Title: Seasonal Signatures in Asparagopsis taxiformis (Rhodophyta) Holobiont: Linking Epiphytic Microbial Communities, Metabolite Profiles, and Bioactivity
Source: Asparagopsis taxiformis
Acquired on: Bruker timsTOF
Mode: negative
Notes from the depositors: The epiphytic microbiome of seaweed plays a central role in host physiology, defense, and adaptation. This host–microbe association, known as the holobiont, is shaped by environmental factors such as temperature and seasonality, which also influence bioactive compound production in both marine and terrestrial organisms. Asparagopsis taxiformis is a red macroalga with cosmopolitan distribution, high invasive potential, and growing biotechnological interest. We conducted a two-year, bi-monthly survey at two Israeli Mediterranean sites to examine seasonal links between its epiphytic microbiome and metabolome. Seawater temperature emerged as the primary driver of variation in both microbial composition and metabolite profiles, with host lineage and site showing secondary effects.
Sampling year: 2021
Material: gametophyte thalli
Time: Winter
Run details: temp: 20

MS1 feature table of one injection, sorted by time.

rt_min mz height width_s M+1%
0.48 327.903 8.2e3 6 -
0.48 327.760 8.1e3 7 -
0.48 324.784 7.9e3 6 -
0.48 392.975 7.8e3 7 -
0.48 329.900 7.7e3 6 -
0.48 348.828 7.2e3 6 -
0.48 346.687 7.0e3 7 -
0.48 201.950 6.0e3 6 -
0.48 367.713 5.8e3 7 -
0.48 373.707 5.5e3 7 -
0.48 323.764 5.3e3 7 -
0.48 350.783 5.2e3 6 -
0.48 531.576 5.1e3 7 -
0.51 126.905 2.6e6 7 -
0.51 172.843 7.9e5 7 -
0.51 218.831 4.0e5 7 -
0.51 170.845 4.0e5 7 -
0.51 174.841 3.8e5 7 -
0.51 220.829 3.2e5 7 -
0.51 276.799 1.8e5 7 -
0.51 216.833 1.5e5 6 -
0.51 228.813 1.5e5 7 -
0.51 230.811 1.5e5 7 -
0.51 266.818 9.7e4 6 -
0.51 121.030 8.4e4 7 7
0.51 214.835 7.5e4 7 -
0.51 264.820 6.9e4 6 -
0.51 262.822 6.6e4 6 -
0.51 128.893 4.6e4 6 -
0.51 208.908 2.8e4 7 -
0.51 366.729 2.7e4 6 -
0.51 289.070 2.3e4 9 -
0.51 190.899 2.3e4 7 -
0.51 146.949 2.1e4 6 -
0.51 192.897 2.1e4 7 -
0.51 320.739 2.0e4 6 -
0.51 310.808 1.9e4 6 -
0.51 318.741 1.9e4 6 -
0.51 203.033 1.7e4 6 -
0.51 436.925 1.7e4 7 -
0.51 184.864 1.5e4 6 -
0.51 192.991 1.4e4 6 -
0.51 222.938 1.4e4 6 -
0.51 236.923 1.4e4 6 -
0.51 364.731 1.2e4 6 -
0.51 224.936 1.2e4 6 -
0.51 210.008 1.1e4 7 -
0.51 130.891 1.1e4 6 -
0.51 298.788 1.0e4 6 -
0.51 222.983 9.9e3 6 -
0.51 300.787 9.6e3 7 -
0.51 434.927 8.2e3 7 -
0.51 101.061 8.0e3 8 -
0.51 298.836 7.8e3 6 -
0.51 438.924 7.8e3 7 -
0.51 291.067 7.6e3 7 -
0.51 158.976 7.4e3 6 -
0.51 282.912 7.3e3 6 -
0.51 316.744 6.2e3 6 -
0.51 148.946 5.7e3 7 -
0.51 118.954 5.4e3 7 -
0.51 186.861 5.2e3 6 -
0.51 124.991 5.0e3 7 -
0.54 118.912 1.6e4 9 -
0.54 120.910 1.6e4 9 -
0.54 238.885 1.5e4 7 -
0.54 332.720 9.3e3 10 -
0.54 356.999 8.9e3 8 -
0.54 355.001 8.4e3 8 -
0.54 254.818 8.1e3 14 -
0.54 424.959 7.5e3 9 -
0.54 334.718 5.5e3 8 -
0.54 330.721 5.2e3 8 -
0.57 335.096 7.6e3 12 -
0.57 116.929 6.0e3 9 -
0.59 181.010 4.7e3 12 -
0.61 246.981 4.9e3 5 -
0.68 380.714 4.7e4 25 -
0.72 226.831 3.1e4 34 -
0.72 188.906 1.4e4 35 -
0.72 201.026 1.1e4 45 17
0.72 168.947 7.6e3 15 -
0.75 170.944 5.7e3 15 -
0.81 438.650 3.7e4 14 -
0.81 440.645 1.5e4 13 -
0.83 337.740 5.7e3 14 -
0.98 217.003 6.2e4 62 -
1.00 174.993 8.9e3 61 -
3.38 141.017 5.8e3 229 -
4.21 194.906 9.6e3 181 -
4.35 222.915 5.6e3 283 -
4.55 328.880 4.8e3 142 -
4.59 143.108 1.3e4 16 -
4.60 248.923 1.2e4 14 -
4.60 246.925 1.1e4 14 -
4.60 406.760 8.3e3 12 -
4.60 408.758 7.3e3 13 -
4.79 454.746 7.4e3 9 -
4.79 294.904 6.6e3 142 -
4.79 242.176 6.0e3 11 -
4.83 157.124 1.4e4 12 -
4.97 236.096 1.5e4 7 -
5.05 181.135 1.5e5 8 12
5.07 307.059 6.3e3 8 -
5.20 414.723 1.4e5 7 7
5.20 412.726 1.3e5 7 7
5.20 410.728 3.7e4 7 7
5.20 250.754 2.8e4 8 -
5.20 252.752 2.5e4 8 -
5.20 418.719 1.2e4 7 -
5.20 158.949 1.0e4 8 -
5.20 329.234 9.9e3 16 23
5.20 248.756 8.8e3 8 -
5.20 254.750 8.5e3 8 -
5.20 254.889 4.7e3 7 -
5.30 240.079 4.7e3 26 -
5.32 221.067 4.7e3 31 -
5.32 261.060 4.7e3 29 -
5.36 219.070 6.4e3 13 -
5.38 239.078 2.7e4 32 -
5.38 448.644 7.8e3 7 -
5.38 450.642 5.8e3 8 -
5.38 446.646 4.6e3 7 -
5.40 318.112 7.7e3 7 -
5.42 418.200 9.5e4 9 26
5.42 440.182 6.7e3 9 24
5.44 157.124 3.1e4 8 10
5.48 293.176 1.2e5 6 19
5.48 236.106 4.3e4 6 15
5.48 221.155 2.3e4 6 16
5.48 220.147 7.4e3 6 -
5.48 315.158 6.8e3 7 -
5.52 329.233 1.1e4 9 18
5.56 277.181 1.7e4 8 19
5.56 309.171 6.0e3 13 25
5.65 221.085 9.2e3 10 -
5.68 492.594 4.8e3 14 -
5.68 494.592 4.5e3 13 -
5.70 195.139 7.2e3 9 -
5.70 239.129 6.1e3 9 -
5.70 400.868 5.5e3 147 -
5.74 312.914 5.2e3 146 -
5.75 243.160 9.3e3 7 -
5.75 167.144 8.0e3 7 -
5.79 540.580 5.9e3 8 -
5.81 219.139 4.1e5 8 16
5.87 334.897 7.5e3 150 -
5.87 434.859 7.1e3 6 -
5.93 122.968 6.6e3 173 -
5.99 195.139 1.1e4 8 19
6.01 188.939 1.7e4 175 -
6.01 206.950 9.0e3 165 -
6.03 171.139 9.2e4 7 11
6.03 228.932 9.8e3 166 -
6.09 526.554 1.9e4 6 -
6.09 528.553 1.9e4 6 -
6.09 530.551 1.2e4 6 -
6.09 368.718 8.5e3 6 -
6.09 366.720 6.8e3 6 -
6.11 218.931 7.3e3 11 -
6.15 277.181 2.4e5 8 18
6.22 500.797 1.1e4 7 -
6.22 498.798 9.3e3 7 -
6.22 206.155 5.6e3 7 -
6.22 502.794 5.6e3 7 -
6.24 572.502 2.4e5 7 6
6.24 570.504 1.9e5 7 6
6.24 318.743 1.1e5 7 5
6.24 568.506 7.5e4 7 6
6.24 576.498 6.8e4 7 6
6.24 316.746 3.9e4 7 -
6.24 322.739 3.4e4 7 -
6.24 250.754 2.0e4 9 -
6.24 252.752 1.8e4 9 -
6.24 566.508 1.3e4 7 -
6.24 254.749 6.1e3 9 -
6.24 248.756 5.9e3 10 -
6.24 240.833 5.8e3 7 -
6.27 235.122 2.1e4 7 16
6.27 221.155 1.4e4 7 -
6.30 313.181 8.3e3 8 19
6.30 292.192 6.7e3 7 -
6.32 116.929 5.1e4 226 -
6.32 456.639 9.6e3 6 -
6.32 524.549 8.0e3 6 -
6.32 269.212 7.9e3 9 -
6.32 522.551 7.7e3 6 -
6.32 458.638 7.6e3 6 -
6.32 454.641 7.4e3 6 -
6.32 117.929 5.9e3 209 -
6.36 223.029 8.1e3 7 -
6.39 315.254 1.8e4 7 20
6.43 487.957 4.8e3 5 -
6.43 225.150 4.5e3 6 -
6.48 267.197 4.7e3 12 -
6.50 453.253 8.0e3 22 -
6.54 185.155 1.1e4 7 -
6.54 257.155 1.0e4 8 -
6.56 271.228 5.3e3 19 -
6.61 317.212 5.0e3 38 -
